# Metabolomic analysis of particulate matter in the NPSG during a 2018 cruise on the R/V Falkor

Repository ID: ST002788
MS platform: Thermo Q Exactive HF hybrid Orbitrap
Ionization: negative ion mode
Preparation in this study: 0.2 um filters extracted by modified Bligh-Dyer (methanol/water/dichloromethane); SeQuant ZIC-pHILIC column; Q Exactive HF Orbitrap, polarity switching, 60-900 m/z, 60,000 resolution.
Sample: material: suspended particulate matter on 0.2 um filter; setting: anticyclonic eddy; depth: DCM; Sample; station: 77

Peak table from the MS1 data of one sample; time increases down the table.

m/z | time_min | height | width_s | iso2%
78.918 | 17.03 | 1.8e5 | 20 | -
61.004 | 17.03 | 1.8e5 | 21 | -
213.149 | 17.05 | 1.1e5 | 16 | -
176.046 | 17.05 | 1.0e5 | 8 | -
137.940 | 17.05 | 9.4e4 | 9 | -
188.954 | 17.05 | 8.9e4 | 7 | -
76.987 | 17.06 | 1.4e5 | 5 | -
219.088 | 17.06 | 1.1e5 | 16 | -
122.035 | 17.08 | 6.1e5 | 8 | -
107.024 | 17.08 | 6.1e5 | 7 | -
61.001 | 17.08 | 5.0e5 | 7 | -
82.040 | 17.08 | 4.5e5 | 11 | -
125.035 | 17.08 | 4.3e5 | 9 | -
124.051 | 17.08 | 3.8e5 | 8 | -
111.055 | 17.08 | 3.5e5 | 11 | -
150.030 | 17.08 | 2.1e5 | 9 | -
216.089 | 17.08 | 2.0e5 | 12 | -
96.056 | 17.08 | 1.7e5 | 43 | -
203.093 | 17.08 | 1.6e5 | 17 | -
178.062 | 17.08 | 1.4e5 | 7 | -
160.062 | 17.08 | 1.3e5 | 8 | -
135.055 | 17.08 | 1.3e5 | 9 | -
191.057 | 17.08 | 1.1e5 | 9 | -
193.073 | 17.08 | 1.1e5 | 6 | -
115.014 | 17.08 | 1.0e5 | 4 | -
176.057 | 17.08 | 7.4e4 | 7 | -
81.045 | 17.09 | 5.0e5 | 20 | -
135.030 | 17.09 | 1.2e5 | 8 | -
127.050 | 17.09 | 1.2e5 | 6 | -
225.004 | 17.09 | 7.7e4 | 7 | -
113.034 | 17.11 | 1.3e5 | 9 | -
84.019 | 17.11 | 1.2e5 | 14 | -
246.930 | 17.11 | 7.0e4 | 7 | -
110.043 | 17.13 | 1.2e5 | 21 | -
143.070 | 17.13 | 1.2e5 | 22 | -
132.983 | 17.16 | 5.9e5 | 266 | -
60.870 | 17.16 | 5.0e5 | 7 | -
60.979 | 17.16 | 1.4e5 | 7 | -
346.872 | 17.16 | 1.2e5 | 31 | -
147.029 | 17.16 | 1.1e5 | 56 | -
84.008 | 17.17 | 1.5e5 | 70 | -
116.933 | 17.17 | 1.5e5 | 62 | -
137.940 | 17.17 | 8.4e4 | 5 | -
110.024 | 17.20 | 1.2e5 | 13 | -
147.067 | 17.23 | 3.8e5 | 13 | -
205.072 | 17.23 | 2.5e5 | 5 | -
348.870 | 17.23 | 1.0e5 | 22 | -
289.130 | 17.23 | 8.6e4 | 12 | -
175.062 | 17.25 | 6.1e5 | 4 | -
110.035 | 17.25 | 5.9e5 | 6 | -
133.051 | 17.25 | 5.8e5 | 4 | -
65.997 | 17.25 | 5.6e5 | 9 | -
121.040 | 17.25 | 5.5e5 | 4 | -
90.009 | 17.25 | 5.3e5 | 5 | -
123.055 | 17.25 | 5.1e5 | 17 | -
162.066 | 17.25 | 5.0e5 | 6 | -
159.067 | 17.25 | 5.0e5 | 9 | -
108.019 | 17.25 | 4.7e5 | 5 | -
149.046 | 17.25 | 4.5e5 | 5 | -
93.008 | 17.25 | 4.2e5 | 6 | -
97.040 | 17.25 | 4.0e5 | 5 | -
137.035 | 17.25 | 4.0e5 | 4 | -
177.077 | 17.25 | 3.9e5 | 5 | -
138.066 | 17.25 | 3.8e5 | 14 | -
186.078 | 17.25 | 3.6e5 | 7 | -
189.078 | 17.25 | 3.6e5 | 13 | -
160.051 | 17.25 | 3.6e5 | 11 | -
187.062 | 17.25 | 3.5e5 | 5 | -
161.046 | 17.25 | 3.5e5 | 5 | -
172.062 | 17.25 | 3.5e5 | 6 | -
116.024 | 17.25 | 3.4e5 | 3 | -
146.071 | 17.25 | 3.1e5 | 18 | -
119.024 | 17.25 | 3.1e5 | 8 | -
202.073 | 17.25 | 2.9e5 | 4 | -
133.040 | 17.25 | 2.9e5 | 4 | -
190.073 | 17.25 | 2.7e5 | 6 | -
146.035 | 17.25 | 2.6e5 | 6 | -
201.077 | 17.25 | 2.5e5 | 8 | -
164.046 | 17.25 | 2.4e5 | 18 | -
113.034 | 17.25 | 2.4e5 | 10 | -
150.030 | 17.25 | 2.3e5 | 5 | -
140.046 | 17.25 | 2.3e5 | 5 | -
188.057 | 17.25 | 2.3e5 | 5 | -
185.082 | 17.25 | 2.3e5 | 5 | -
152.046 | 17.25 | 2.2e5 | 6 | -
96.008 | 17.25 | 2.2e5 | 26 | -
108.056 | 17.25 | 2.1e5 | 9 | -
120.019 | 17.25 | 2.1e5 | 7 | -
139.050 | 17.25 | 2.1e5 | 7 | -
210.078 | 17.25 | 2.0e5 | 6 | -
134.071 | 17.25 | 2.0e5 | 14 | -
67.029 | 17.25 | 1.9e5 | 17 | -
191.057 | 17.25 | 1.8e5 | 3 | -
135.030 | 17.25 | 1.8e5 | 10 | -
166.061 | 17.25 | 1.8e5 | 35 | -
174.067 | 17.25 | 1.8e5 | 6 | -
89.013 | 17.25 | 1.8e5 | 5 | -
123.019 | 17.25 | 1.7e5 | 7 | -
204.089 | 17.25 | 1.5e5 | 6 | -
165.077 | 17.25 | 1.5e5 | 8 | -
183.067 | 17.25 | 1.5e5 | 4 | -
133.059 | 17.25 | 1.3e5 | 31 | -
196.062 | 17.25 | 7.7e4 | 8 | -
206.952 | 17.27 | 1.4e5 | 28 | -
213.073 | 17.30 | 1.2e5 | 42 | -
61.017 | 17.31 | 4.4e5 | 7 | -
259.119 | 17.31 | 1.3e5 | 21 | -
238.892 | 17.33 | 1.2e5 | 18 | -
176.932 | 17.33 | 7.7e4 | 16 | -
85.028 | 17.34 | 1.2e5 | 14 | -
157.015 | 17.34 | 9.9e4 | 58 | -
61.004 | 17.36 | 1.7e5 | 32 | -
191.057 | 17.36 | 1.5e5 | 11 | -
101.023 | 17.36 | 1.3e5 | 28 | -
105.959 | 17.36 | 1.3e5 | 37 | -
154.061 | 17.36 | 1.2e5 | 8 | -
60.870 | 17.37 | 4.5e5 | 11 | -
135.055 | 17.37 | 2.0e5 | 9 | -
133.040 | 17.37 | 2.0e5 | 18 | -
120.019 | 17.37 | 1.2e5 | 10 | -
215.092 | 17.37 | 1.1e5 | 9 | -
185.082 | 17.37 | 1.1e5 | 20 | -
110.043 | 17.37 | 8.8e4 | 4 | -
124.051 | 17.41 | 5.0e5 | 6 | -
94.029 | 17.41 | 1.7e5 | 20 | -
108.056 | 17.41 | 1.5e5 | 18 | -
210.078 | 17.41 | 1.1e5 | 6 | -
214.933 | 17.41 | 9.2e4 | 7 | -
158.046 | 17.41 | 9.2e4 | 8 | -
125.899 | 17.42 | 1.2e5 | 57 | -
280.905 | 17.44 | 8.9e4 | 12 | -
192.972 | 17.44 | 6.3e4 | 7 | -
249.970 | 17.45 | 1.4e5 | 13 | -
256.947 | 17.45 | 1.2e5 | 30 | -
265.910 | 17.45 | 9.8e4 | 10 | -
206.952 | 17.47 | 1.6e5 | 24 | -
216.089 | 17.48 | 1.5e5 | 19 | -
129.018 | 17.50 | 1.3e5 | 35 | -
243.124 | 17.51 | 1.1e5 | 14 | -
61.009 | 17.53 | 1.6e5 | 19 | -
143.070 | 17.53 | 1.4e5 | 60 | -
165.077 | 17.55 | 1.0e5 | 10 | -
249.970 | 17.56 | 1.1e5 | 7 | -
188.954 | 17.56 | 8.1e4 | 24 | -
60.977 | 17.58 | 1.2e5 | 10 | -
272.924 | 17.58 | 1.1e5 | 77 | -
149.994 | 17.58 | 6.8e4 | 7 | -
202.073 | 17.61 | 1.9e5 | 19 | -
117.018 | 17.62 | 9.6e4 | 22 | -
190.974 | 17.65 | 2.4e5 | 6 | -
61.036 | 17.67 | 2.4e5 | 73 | -
214.933 | 17.69 | 9.6e4 | 11 | -
137.940 | 17.70 | 1.0e5 | 7 | -
147.029 | 17.70 | 9.4e4 | 36 | -
105.959 | 17.72 | 1.3e5 | 21 | -
95.979 | 17.72 | 1.2e5 | 29 | -
259.119 | 17.73 | 1.3e5 | 8 | -
60.980 | 17.75 | 1.3e5 | 11 | -
89.013 | 17.76 | 1.7e5 | 5 | -
87.019 | 17.76 | 1.2e5 | 15 | -
121.051 | 17.78 | 6.1e5 | 6 | -
131.035 | 17.78 | 5.9e5 | 5 | -
107.024 | 17.78 | 5.9e5 | 5 | -
134.035 | 17.78 | 5.8e5 | 7 | -
95.024 | 17.78 | 4.8e5 | 6 | -
130.040 | 17.78 | 4.8e5 | 6 | -
118.040 | 17.78 | 4.6e5 | 5 | -
133.051 | 17.78 | 4.4e5 | 6 | -
107.043 | 17.78 | 4.2e5 | 5 | -
171.067 | 17.78 | 4.0e5 | 7 | -
125.035 | 17.78 | 3.9e5 | 16 | -
108.019 | 17.78 | 3.8e5 | 8 | -
189.078 | 17.78 | 3.1e5 | 7 | -
173.046 | 17.78 | 2.6e5 | 7 | -
144.056 | 17.78 | 2.1e5 | 8 | -
146.035 | 17.78 | 1.9e5 | 20 | -
84.008 | 17.78 | 1.8e5 | 39 | -
100.039 | 17.78 | 1.6e5 | 103 | -
110.043 | 17.78 | 1.6e5 | 9 | -
67.029 | 17.78 | 1.6e5 | 7 | -
216.089 | 17.78 | 1.4e5 | 18 | -
201.077 | 17.78 | 1.4e5 | 8 | -
178.062 | 17.78 | 1.4e5 | 28 | -
139.050 | 17.78 | 1.4e5 | 8 | -
138.030 | 17.78 | 1.3e5 | 24 | -
219.088 | 17.78 | 8.9e4 | 10 | -
162.066 | 17.79 | 3.4e5 | 7 | -
119.024 | 17.79 | 3.0e5 | 8 | -
94.029 | 17.79 | 1.6e5 | 5 | -
174.066 | 17.79 | 1.6e5 | 4 | -
265.910 | 17.79 | 1.3e5 | 11 | -
75.993 | 17.81 | 4.3e5 | 368 | -
60.979 | 17.81 | 1.4e5 | 10 | -
61.998 | 17.83 | 1.7e5 | 12 | -
101.023 | 17.83 | 1.1e5 | 11 | -
149.994 | 17.84 | 7.2e4 | 10 | -
102.988 | 17.87 | 1.3e5 | 38 | -
227.321 | 17.89 | 1.9e5 | 9 | -
101.034 | 17.89 | 1.7e5 | 7 | -
150.066 | 17.92 | 6.0e5 | 10 | -
110.035 | 17.92 | 5.9e5 | 4 | -
133.051 | 17.92 | 5.8e5 | 4 | -
175.062 | 17.92 | 5.3e5 | 4 | -
69.008 | 17.92 | 4.5e5 | 4 | -
98.024 | 17.92 | 4.4e5 | 7 | -
97.040 | 17.92 | 4.4e5 | 4 | -
111.055 | 17.92 | 4.0e5 | 5 | -
125.035 | 17.92 | 3.9e5 | 5 | -
162.066 | 17.92 | 3.8e5 | 9 | -
111.019 | 17.92 | 3.0e5 | 5 | -
152.046 | 17.92 | 2.8e5 | 5 | -
134.071 | 17.92 | 2.7e5 | 8 | -
139.050 | 17.92 | 2.5e5 | 6 | -
173.082 | 17.92 | 2.3e5 | 12 | -
140.046 | 17.92 | 2.2e5 | 4 | -
135.030 | 17.92 | 1.9e5 | 5 | -
166.061 | 17.92 | 1.9e5 | 31 | -
127.050 | 17.92 | 1.9e5 | 11 | -
178.062 | 17.92 | 1.6e5 | 49 | -
100.003 | 17.92 | 1.2e5 | 8 | -
164.082 | 17.92 | 1.1e5 | 6 | -
179.057 | 17.92 | 9.8e4 | 8 | -
133.059 | 17.92 | 9.7e4 | 4 | -
60.973 | 17.94 | 1.6e5 | 14 | -
166.054 | 17.94 | 1.2e5 | 15 | -
129.091 | 17.94 | 1.1e5 | 21 | -
198.956 | 17.94 | 9.3e4 | 17 | -
60.974 | 17.95 | 1.7e5 | 50 | -
85.028 | 17.95 | 1.3e5 | 40 | -
174.067 | 17.98 | 1.5e5 | 11 | -
213.149 | 17.98 | 9.1e4 | 9 | -
219.088 | 17.98 | 8.7e4 | 5 | -
191.057 | 18.00 | 1.8e5 | 8 | -
225.089 | 18.00 | 1.1e5 | 7 | -
228.089 | 18.00 | 1.1e5 | 8 | -
61.027 | 18.03 | 2.9e5 | 10 | -
117.018 | 18.04 | 1.5e5 | 15 | -
120.019 | 18.04 | 1.3e5 | 15 | -
177.041 | 18.04 | 9.4e4 | 9 | -
191.093 | 18.04 | 9.1e4 | 9 | -
60.957 | 18.06 | 3.0e5 | 74 | -
61.017 | 18.07 | 3.9e5 | 9 | -
148.961 | 18.07 | 3.4e5 | 196 | -
127.039 | 18.09 | 1.4e5 | 8 | -
160.062 | 18.09 | 1.2e5 | 27 | -
215.092 | 18.11 | 1.2e5 | 35 | -
129.018 | 18.11 | 1.0e5 | 11 | -
166.054 | 18.14 | 1.2e5 | 41 | -
67.029 | 18.15 | 2.4e5 | 7 | -
172.976 | 18.15 | 2.1e5 | 143 | -
113.035 | 18.15 | 2.0e5 | 10 | -
108.056 | 18.15 | 1.6e5 | 7 | -
280.906 | 18.15 | 1.5e5 | 27 | -
94.029 | 18.15 | 1.2e5 | 13 | -
256.947 | 18.18 | 1.2e5 | 41 | -
133.984 | 18.20 | 1.8e5 | 241 | -
245.914 | 18.20 | 1.2e5 | 8 | -
348.870 | 18.22 | 1.1e5 | 10 | -
272.924 | 18.23 | 1.3e5 | 12 | -
60.870 | 18.25 | 5.5e5 | 12 | -
150.030 | 18.26 | 1.5e5 | 30 | -
185.082 | 18.26 | 1.4e5 | 56 | -
135.030 | 18.26 | 1.0e5 | 8 | -
151.050 | 18.26 | 8.7e4 | 8 | -
243.100 | 18.26 | 6.4e4 | 8 | -
157.051 | 18.31 | 5.0e5 | 8 | -
187.062 | 18.31 | 2.8e5 | 12 | -
133.040 | 18.31 | 2.2e5 | 14 | -
89.013 | 18.31 | 1.8e5 | 5 | -
174.067 | 18.31 | 1.4e5 | 5 | -
108.039 | 18.31 | 1.4e5 | 10 | -
119.060 | 18.31 | 1.1e5 | 8 | -
210.078 | 18.31 | 1.1e5 | 5 | -
191.093 | 18.31 | 9.5e4 | 9 | -
238.949 | 18.32 | 2.1e5 | 11 | -
116.928 | 18.32 | 1.5e5 | 9 | -
96.911 | 18.34 | 1.9e5 | 18 | -
94.913 | 18.34 | 1.8e5 | 67 | -
61.037 | 18.34 | 1.5e5 | 8 | -
304.921 | 18.34 | 1.1e5 | 11 | -
76.990 | 18.36 | 5.7e5 | 365 | -
186.078 | 18.36 | 2.9e5 | 9 | -
69.008 | 18.36 | 2.6e5 | 31 | -
61.009 | 18.36 | 1.9e5 | 34 | -
133.059 | 18.36 | 1.5e5 | 16 | -
179.057 | 18.36 | 1.2e5 | 8 | -
138.030 | 18.36 | 1.2e5 | 8 | -
127.050 | 18.36 | 1.2e5 | 13 | -
165.077 | 18.36 | 9.3e4 | 8 | -
120.019 | 18.37 | 1.4e5 | 7 | -
243.124 | 18.37 | 8.2e4 | 10 | -
61.027 | 18.42 | 2.7e5 | 25 | -
60.976 | 18.42 | 1.6e5 | 9 | -
94.029 | 18.43 | 1.5e5 | 24 | -
289.129 | 18.43 | 9.8e4 | 18 | -
146.054 | 18.43 | 8.0e4 | 11 | -
61.002 | 18.45 | 4.8e5 | 8 | -
89.023 | 18.45 | 1.5e5 | 53 | -
184.062 | 18.45 | 1.4e5 | 26 | -
188.057 | 18.45 | 9.0e4 | 13 | -
98.966 | 18.47 | 2.6e5 | 61 | -
112.039 | 18.47 | 9.2e4 | 15 | -
191.093 | 18.47 | 7.7e4 | 5 | -
60.974 | 18.50 | 1.2e5 | 27 | -
117.018 | 18.50 | 8.9e4 | 22 | -
60.967 | 18.51 | 3.3e5 | 9 | -
61.017 | 18.55 | 6.2e5 | 15 | -
129.091 | 18.55 | 1.3e5 | 14 | -
265.910 | 18.55 | 1.1e5 | 54 | -
210.078 | 18.55 | 1.0e5 | 10 | -
191.057 | 18.56 | 1.6e5 | 26 | -
89.013 | 18.56 | 1.6e5 | 6 | -
256.911 | 18.56 | 1.4e5 | 7 | -
248.922 | 18.56 | 1.2e5 | 14 | -
222.915 | 18.56 | 1.1e5 | 9 | -
120.019 | 18.58 | 1.5e5 | 11 | -
127.050 | 18.58 | 1.5e5 | 9 | -
108.056 | 18.58 | 1.5e5 | 27 | -
228.089 | 18.58 | 1.4e5 | 29 | -
174.066 | 18.58 | 1.2e5 | 15 | -
179.057 | 18.58 | 1.1e5 | 7 | -
214.933 | 18.58 | 1.0e5 | 6 | -
96.056 | 18.61 | 1.9e5 | 31 | -
173.082 | 18.61 | 1.8e5 | 25 | -
123.019 | 18.61 | 1.7e5 | 47 | -
157.015 | 18.61 | 1.5e5 | 43 | -
113.034 | 18.61 | 1.3e5 | 34 | -
249.970 | 18.61 | 1.3e5 | 9 | -
193.073 | 18.61 | 1.3e5 | 9 | -
107.037 | 18.61 | 1.2e5 | 16 | -
272.924 | 18.61 | 1.2e5 | 9 | -
159.030 | 18.61 | 8.4e4 | 13 | -
98.035 | 18.62 | 1.2e5 | 8 | -
61.011 | 18.62 | 1.2e5 | 10 | -
206.952 | 18.62 | 8.6e4 | 9 | -
127.039 | 18.64 | 1.6e5 | 37 | -
125.899 | 18.64 | 9.8e4 | 24 | -
95.024 | 18.65 | 5.1e5 | 9 | -
108.019 | 18.65 | 3.9e5 | 12 | -
93.008 | 18.65 | 3.2e5 | 10 | -
164.046 | 18.65 | 2.1e5 | 10 | -
140.046 | 18.65 | 1.8e5 | 36 | -
108.039 | 18.65 | 1.1e5 | 9 | -
164.082 | 18.65 | 1.0e5 | 14 | -
219.088 | 18.65 | 9.8e4 | 22 | -
65.997 | 18.67 | 5.8e5 | 11 | -
121.051 | 18.67 | 5.4e5 | 11 | -
107.024 | 18.67 | 5.3e5 | 12 | -
99.019 | 18.67 | 3.1e5 | 9 | -
116.024 | 18.67 | 2.3e5 | 5 | -
150.030 | 18.67 | 2.3e5 | 14 | -
198.078 | 18.67 | 2.2e5 | 17 | -
216.089 | 18.67 | 1.9e5 | 28 | -
87.019 | 18.67 | 1.2e5 | 11 | -
100.003 | 18.67 | 1.0e5 | 10 | -
95.979 | 18.69 | 1.3e5 | 9 | -
96.911 | 18.69 | 1.3e5 | 7 | -
60.974 | 18.72 | 1.8e5 | 26 | -
117.018 | 18.72 | 1.1e5 | 9 | -
61.027 | 18.74 | 2.5e5 | 22 | -
129.091 | 18.75 | 9.5e4 | 20 | -
89.023 | 18.77 | 1.6e5 | 57 | -
85.028 | 18.77 | 1.4e5 | 27 | -
348.870 | 18.80 | 1.3e5 | 19 | -
249.970 | 18.80 | 9.9e4 | 21 | -
102.988 | 18.81 | 1.3e5 | 57 | -
158.007 | 18.81 | 8.0e4 | 12 | -
61.009 | 18.83 | 2.0e5 | 35 | -
110.024 | 18.83 | 1.1e5 | 11 | -
166.054 | 18.83 | 1.0e5 | 5 | -
214.933 | 18.84 | 9.3e4 | 19 | -
188.954 | 18.84 | 9.0e4 | 13 | -
60.870 | 18.88 | 6.1e5 | 19 | -
339.905 | 18.94 | 1.4e5 | 33 | -
110.024 | 18.94 | 9.9e4 | 15 | -
142.040 | 18.94 | 7.7e4 | 10 | -
134.071 | 18.96 | 1.2e5 | 15 | -
187.097 | 18.96 | 7.6e4 | 9 | -
131.035 | 18.97 | 4.6e5 | 7 | -
96.056 | 18.97 | 2.0e5 | 14 | -
203.093 | 18.97 | 1.3e5 | 16 | -
203.057 | 18.97 | 8.2e4 | 8 | -
142.962 | 18.99 | 8.8e4 | 12 | -
95.024 | 19.02 | 6.0e5 | 21 | -
118.040 | 19.02 | 4.7e5 | 12 | -
159.067 | 19.02 | 4.3e5 | 24 | -
90.009 | 19.02 | 3.2e5 | 10 | -
147.067 | 19.02 | 3.0e5 | 14 | -
119.024 | 19.02 | 2.5e5 | 13 | -
150.030 | 19.02 | 1.9e5 | 11 | -
135.055 | 19.02 | 1.8e5 | 10 | -
160.062 | 19.02 | 1.6e5 | 6 | -
92.032 | 19.02 | 8.6e4 | 7 | -
157.051 | 19.04 | 4.4e5 | 16 | -
172.062 | 19.04 | 2.4e5 | 7 | -
178.061 | 19.04 | 1.6e5 | 8 | -
190.073 | 19.04 | 1.6e5 | 14 | -
165.077 | 19.04 | 1.4e5 | 16 | -
120.019 | 19.04 | 1.3e5 | 42 | -
174.067 | 19.04 | 1.2e5 | 8 | -
